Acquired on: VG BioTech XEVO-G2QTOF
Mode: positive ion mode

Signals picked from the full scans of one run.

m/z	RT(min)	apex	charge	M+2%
145.100	5.79	2.9e2	-	-
465.234	5.79	2.6e2	-	-
204.183	5.79	2.4e2	-	-
440.289	5.81	5.9e2	-	-
765.377	5.81	5.9e2	-	-
551.233	5.81	5.1e2	-	-
195.064	5.81	3.3e2	-	-
109.100	5.81	3.1e2	-	-
523.255	5.81	2.8e2	-	-
467.222	5.81	2.7e2	-	-
547.267	5.81	2.2e2	-	-
237.189	5.81	2.2e2	-	-
1055.492	5.83	7.7e2	1	-
602.263	5.83	4.9e2	-	-
397.219	5.83	3.3e2	-	-
151.074	5.83	3.1e2	-	-
1098.436	5.83	2.8e2	-	-
437.267	5.83	2.1e2	-	-
153.129	5.83	2.1e2	-	-
631.303	5.83	1.9e2	-	-
421.278	5.83	1.9e2	-	-
735.305	5.88	4.4e2	-	-
623.200	5.88	3.7e2	-	-
532.328	5.91	6.1e2	-	-
95.083	5.91	2.9e2	-	-
1135.454	5.91	2.9e2	-	-
455.275	5.91	1.9e2	-	-
1009.565	5.93	1.9e2	-	-
123.117	5.93	1.5e2	-	-
327.197	5.95	2.8e2	-	-
549.268	5.95	2.2e2	-	-
551.267	5.95	1.9e2	-	-
221.189	5.95	1.8e2	-	-
178.058	5.95	1.7e2	-	-
453.269	5.97	6.4e2	-	-
293.212	5.97	1.4e2	-	-
423.257	5.98	5.0e2	-	-
241.218	5.98	2.2e2	-	-
600.300	5.98	2.2e2	-	-
733.360	5.98	2.2e2	-	-
705.344	5.98	1.5e2	-	-
459.308	6.01	4.4e2	-	-
158.000	6.01	3.5e2	-	-
550.342	6.01	2.3e2	-	-
285.220	6.01	2.3e2	-	-
270.230	6.01	1.8e2	-	-
189.162	6.01	1.5e2	-	-
263.139	6.01	1.3e2	-	-
449.242	6.02	6.8e2	-	-
425.307	6.02	6.1e2	-	-
443.319	6.02	4.3e2	-	-
237.186	6.02	3.9e2	-	-
608.284	6.02	2.9e2	-	-
691.358	6.02	2.7e2	-	-
467.306	6.02	2.2e2	-	-
481.223	6.02	1.8e2	-	-
303.220	6.02	1.8e2	-	-
605.240	6.04	7.3e2	1	-
1008.538	6.04	6.4e2	-	-
1125.505	6.04	6.4e2	-	-
587.235	6.04	5.7e2	-	-
255.196	6.04	4.4e2	-	-
1043.480	6.04	3.9e2	-	-
317.174	6.04	3.8e2	-	-
608.300	6.04	2.9e2	-	-
442.318	6.04	2.5e2	-	-
690.363	6.04	2.5e2	-	-
589.243	6.04	1.6e2	-	-
175.152	6.04	1.6e2	-	-
486.267	6.06	8.0e2	-	-
211.134	6.06	7.0e2	-	-
605.247	6.06	4.8e2	1	-
303.231	6.06	4.5e2	-	-
689.351	6.06	4.1e2	-	-
419.153	6.06	3.6e2	-	-
489.284	6.06	3.2e2	-	-
587.345	6.06	2.2e2	-	-
291.600	6.06	2.0e2	-	-
488.259	6.06	1.5e2	-	-
501.318	6.07	3.9e2	-	-
1065.529	6.07	2.5e2	-	-
543.289	6.07	1.9e2	-	-
543.269	6.09	3.3e2	-	-
691.370	6.09	2.8e2	-	-
604.352	6.09	2.3e2	-	-
314.136	6.09	2.5e2	-	-
536.238	6.09	2.5e2	-	-
435.257	6.09	2.4e2	-	-
534.228	6.09	2.4e2	-	-
765.403	6.10	3.4e2	-	-
449.235	6.10	3.0e2	-	-
523.267	6.10	1.9e2	-	-
1155.185	6.10	1.3e2	-	-
453.264	6.10	4.3e2	-	-
553.305	6.10	3.6e2	-	-
603.345	6.10	2.5e2	-	-
590.278	6.10	2.2e2	-	-
439.292	6.10	2.0e2	-	-
553.267	6.10	1.6e2	-	-
459.307	6.11	2.5e2	-	-
621.351	6.11	2.1e2	-	-
149.132	6.11	1.9e2	-	-
527.248	6.11	1.8e2	-	-
121.105	6.11	1.7e2	-	-
147.114	6.11	1.6e2	-	-
237.179	6.11	1.6e2	-	-
365.147	6.11	1.5e2	-	-
766.395	6.11	1.3e2	-	-
535.238	6.11	6.0e2	-	-
535.292	6.11	5.5e2	-	-
175.146	6.11	2.2e2	-	-
529.259	6.11	1.6e2	-	-
325.110	6.11	1.5e2	-	-
589.353	6.11	1.3e2	-	-
609.272	6.12	5.8e2	-	-
271.241	6.12	4.4e2	-	-
749.385	6.12	4.1e2	-	-
303.236	6.12	3.6e2	-	-
569.292	6.12	2.5e2	-	-
314.141	6.12	2.1e2	-	-
616.367	6.12	2.1e2	-	-
145.051	6.12	1.8e2	-	-
202.168	6.12	1.6e2	-	-
546.316	6.12	1.4e2	-	-
147.931	6.12	1.3e2	-	-
305.247	6.12	4.4e2	-	-
532.322	6.12	3.3e2	-	-
553.242	6.12	2.9e2	-	-
205.159	6.12	2.3e2	-	-
219.170	6.12	2.3e2	-	-
616.382	6.12	2.1e2	-	-
525.266	6.12	1.9e2	-	-
193.158	6.12	1.8e2	-	-
187.149	6.12	1.6e2	-	-
215.179	6.12	1.5e2	-	-
321.242	6.12	1.4e2	-	-
639.250	6.13	4.1e2	-	-
504.288	6.13	2.9e2	-	-
701.316	6.13	2.8e2	-	-
265.158	6.13	2.7e2	-	-
110.020	6.13	2.5e2	-	-
749.367	6.13	2.2e2	-	-
133.098	6.13	2.2e2	-	-
153.125	6.13	2.1e2	-	-
303.225	6.13	1.6e2	-	-
189.163	6.13	1.5e2	-	-
548.315	6.15	6.4e2	-	-
121.100	6.15	2.5e2	-	-
270.229	6.15	2.3e2	-	-
130.007	6.15	2.2e2	-	-
625.280	6.15	1.4e2	-	-
520.280	6.16	5.8e2	-	-
707.356	6.16	5.1e2	1	-
767.384	6.16	3.9e2	-	-
625.257	6.16	3.5e2	-	-
536.298	6.16	2.5e2	-	-
161.132	6.16	2.5e2	-	-
525.213	6.16	2.4e2	-	-
139.110	6.16	1.8e2	-	-
451.248	6.17	8.1e2	-	-
219.175	6.17	3.9e2	-	-
288.236	6.17	2.8e2	-	-
221.193	6.17	2.5e2	-	-
256.194	6.17	1.7e2	-	-
257.129	6.17	1.6e2	-	-
397.133	6.18	5.0e2	-	-
433.221	6.18	4.2e2	-	-
459.313	6.18	3.2e2	-	-
339.108	6.18	2.9e2	-	-
147.117	6.18	2.8e2	-	-
505.231	6.18	2.6e2	-	-
784.395	6.18	2.3e2	-	-
452.237	6.18	2.3e2	-	-
90.505	6.18	1.6e2	-	-
471.268	6.19	5.3e2	-	-
217.193	6.19	3.2e2	-	-
568.217	6.19	2.9e2	-	-
177.163	6.19	2.3e2	-	-
405.284	6.19	2.1e2	-	-
226.181	6.19	2.1e2	-	-
175.143	6.19	1.8e2	-	-
235.169	6.19	1.6e2	-	-
173.131	6.19	1.5e2	-	-
517.272	6.19	1.5e2	-	-
142.122	6.19	1.4e2	-	-
442.310	6.20	5.0e2	-	-
159.117	6.20	3.2e2	-	-
503.262	6.20	2.8e2	-	-
437.267	6.20	2.7e2	-	-
525.231	6.20	2.5e2	-	-
341.156	6.20	2.0e2	-	-
109.100	6.20	1.9e2	-	-
215.175	6.20	1.7e2	-	-
534.220	6.20	1.5e2	-	-
549.270	6.21	5.7e2	-	-
205.071	6.21	4.7e2	-	-
231.051	6.21	4.7e2	-	-
305.245	6.21	2.9e2	-	-
452.252	6.21	2.5e2	-	-
489.273	6.21	2.3e2	-	-
461.330	6.21	1.9e2	-	-
1032.514	6.21	1.8e2	-	-
301.184	6.21	1.6e2	-	-
283.169	6.22	7.9e2	-	-
520.273	6.22	5.7e2	-	-
467.239	6.22	5.1e2	-	-
689.392	6.22	4.3e2	-	-
265.157	6.22	3.8e2	-	-
869.443	6.22	3.3e2	-	-
533.233	6.22	3.2e2	-	-
533.210	6.22	2.8e2	-	-
457.297	6.22	2.4e2	-	-
85.028	6.22	1.9e2	-	-
145.048	6.22	1.9e2	-	-
671.356	6.22	1.4e2	-	-
95.086	6.22	1.3e2	-	-
367.159	6.23	4.7e2	-	-
487.259	6.23	3.8e2	-	-
423.282	6.23	3.8e2	-	-
455.280	6.23	3.5e2	-	-
454.269	6.23	3.2e2	-	-
437.255	6.23	3.2e2	-	-
303.230	6.23	2.9e2	-	-
109.027	6.23	2.5e2	-	-
159.112	6.23	1.8e2	-	-
277.217	6.23	1.6e2	-	-
409.309	6.23	1.5e2	-	-
1072.503	6.23	1.5e2	-	-
123.080	6.25	6.9e2	-	-
439.277	6.25	3.3e2	-	-
128.950	6.25	1.5e2	-	-
451.241	6.26	5.9e2	-	-
201.162	6.26	3.9e2	-	-
472.286	6.26	2.4e2	-	-
547.272	6.26	1.5e2	-	-
553.246	6.29	7.4e2	1	-
535.294	6.29	6.2e2	-	-
435.248	6.29	5.9e2	-	-
271.242	6.29	3.9e2	-	-
449.225	6.29	3.4e2	-	-
223.206	6.29	2.4e2	-	-
747.348	6.29	2.0e2	-	-
123.118	6.29	1.8e2	-	-
147.119	6.29	1.5e2	-	-
451.225	6.29	1.4e2	-	-
261.222	6.30	4.8e2	-	-
411.328	6.30	4.7e2	-	-
453.244	6.30	4.5e2	-	-
217.195	6.30	3.1e2	-	-
288.239	6.30	3.0e2	-	-
430.334	6.30	1.6e2	-	-
425.292	6.30	1.5e2	-	-
395.330	6.30	1.3e2	-	-
429.340	6.31	3.3e2	-	-
489.286	6.31	2.3e2	-	-
425.168	6.31	1.9e2	-	-
472.259	6.31	1.5e2	-	-
191.142	6.31	1.5e2	-	-
111.522	6.31	1.4e2	-	-
311.237	6.31	7.5e2	-	-
547.210	6.31	4.4e2	-	-
224.163	6.31	4.3e2	-	-
609.274	6.31	4.1e2	-	-
677.391	6.31	2.7e2	-	-
679.212	6.31	2.3e2	-	-
235.166	6.31	1.8e2	-	-
533.330	6.31	1.7e2	-	-
249.060	6.31	1.5e2	-	-
549.221	6.32	5.4e2	-	-
409.271	6.32	2.6e2	-	-
548.188	6.32	2.2e2	-	-
170.088	6.32	2.2e2	-	-
133.099	6.32	2.1e2	-	-
513.249	6.32	1.8e2	-	-
709.352	6.32	1.8e2	-	-
525.220	6.32	1.6e2	-	-
641.369	6.32	1.4e2	-	-
596.311	6.32	1.4e2	-	-
397.346	6.32	1.3e2	-	-
421.235	6.32	4.4e2	-	-
505.187	6.32	3.6e2	-	-
411.321	6.32	2.4e2	-	-
186.956	6.32	2.1e2	-	-
257.191	6.32	1.6e2	-	-
439.287	6.32	5.3e2	-	-
623.255	6.32	2.6e2	-	-
473.290	6.32	1.9e2	-	-
421.272	6.32	1.8e2	-	-
255.210	6.32	1.6e2	-	-
339.106	6.32	1.4e2	-	-
158.961	6.33	5.7e2	-	-
441.301	6.33	4.1e2	-	-
437.273	6.33	2.8e2	-	-
130.964	6.33	2.0e2	-	-
225.168	6.33	1.6e2	-	-
550.228	6.33	1.5e2	-	-
270.232	6.33	1.4e2	-	-
733.380	6.33	1.3e2	-	-
752.429	6.33	2.2e2	-	-
513.268	6.33	2.2e2	-	-
295.222	6.33	2.1e2	-	-
439.243	6.33	2.1e2	-	-
456.282	6.33	1.8e2	-	-
253.183	6.33	1.3e2	-	-
571.364	6.34	3.9e2	-	-
520.326	6.34	1.9e2	-	-
572.377	6.34	1.5e2	-	-
454.261	6.35	5.8e2	-	-
527.241	6.35	5.6e2	-	-
393.312	6.35	5.4e2	-	-
149.135	6.35	2.5e2	-	-
678.235	6.35	1.6e2	-	-
209.152	6.35	1.5e2	-	-
171.100	6.35	1.4e2	-	-
375.159	6.36	7.9e2	-	-
506.306	6.36	7.0e2	-	-
472.277	6.36	4.5e2	-	-
425.266	6.36	3.8e2	-	-
507.313	6.36	3.8e2	-	-
677.253	6.36	3.8e2	-	-
123.082	6.36	3.1e2	-	-
547.256	6.36	2.9e2	-	-
751.441	6.36	2.3e2	-	-
175.147	6.36	2.2e2	-	-
125.091	6.36	2.0e2	-	-
169.978	6.36	1.4e2	-	-
435.253	6.37	5.0e2	1	-
545.248	6.37	3.3e2	-	-
151.076	6.37	2.7e2	-	-
487.266	6.37	2.1e2	-	-
143.040	6.37	1.7e2	-	-
223.203	6.37	1.6e2	-	-
205.193	6.37	1.5e2	-	-
527.221	6.39	2.9e2	-	-
170.088	6.39	2.7e2	-	-
207.066	6.39	1.3e2	-	-
525.224	6.40	8.0e2	-	-
415.225	6.40	7.2e2	-	-
527.234	6.40	3.8e2	-	-
530.311	6.40	2.7e2	-	-
184.984	6.40	1.5e2	-	-
163.037	6.40	1.4e2	-	-
190.953	6.40	1.3e2	-	-
535.286	6.44	6.3e2	-	-
201.160	6.44	2.4e2	-	-
485.238	6.44	1.6e2	-	-
215.179	6.44	1.4e2	-	-
426.310	6.45	4.7e2	-	-
444.312	6.45	3.8e2	-	-
130.007	6.45	2.8e2	-	-
409.306	6.45	2.7e2	-	-
153.126	6.45	2.5e2	-	-
135.114	6.45	2.1e2	-	-
423.296	6.46	3.0e2	-	-
444.332	6.46	2.0e2	-	-
426.296	6.46	1.6e2	-	-
171.993	6.46	1.4e2	-	-
609.271	6.47	4.9e2	-	-
187.060	6.47	3.9e2	-	-
277.215	6.47	3.0e2	-	-
102.013	6.47	1.9e2	-	-
285.223	6.47	1.8e2	-	-
177.057	6.47	4.5e2	-	-
517.279	6.47	2.2e2	-	-
536.293	6.47	1.6e2	-	-
551.285	6.47	1.3e2	-	-
224.165	6.48	4.0e2	-	-
803.323	6.48	3.1e2	-	-
231.050	6.48	2.4e2	-	-
205.075	6.48	2.2e2	-	-
90.507	6.48	1.4e2	-	-
441.302	6.48	6.8e2	-	-
458.291	6.48	4.2e2	-	-
545.260	6.48	3.8e2	-	-
359.168	6.48	3.5e2	-	-
581.252	6.48	3.0e2	-	-
421.268	6.48	2.7e2	-	-
705.330	6.48	2.2e2	-	-
709.378	6.48	2.0e2	-	-
209.152	6.48	1.9e2	-	-
147.930	6.48	1.3e2	-	-
423.287	6.48	3.5e2	-	-
705.349	6.49	5.8e2	1	-
545.243	6.49	2.9e2	-	-
782.392	6.50	2.6e2	-	-
588.337	6.50	2.1e2	-	-
142.121	6.50	1.9e2	-	-
159.116	6.50	1.4e2	-	-
707.380	6.50	1.4e2	-	-
782.373	6.50	1.3e2	-	-
765.373	6.50	3.4e2	-	-
707.362	6.50	2.7e2	-	-
459.313	6.50	2.2e2	-	-
339.106	6.50	1.9e2	-	-
442.304	6.50	1.8e2	-	-
139.987	6.50	1.7e2	-	-
112.519	6.50	1.4e2	-	-
426.313	6.51	3.2e2	-	-
467.246	6.51	3.0e2	-	-
451.254	6.51	2.9e2	-	-
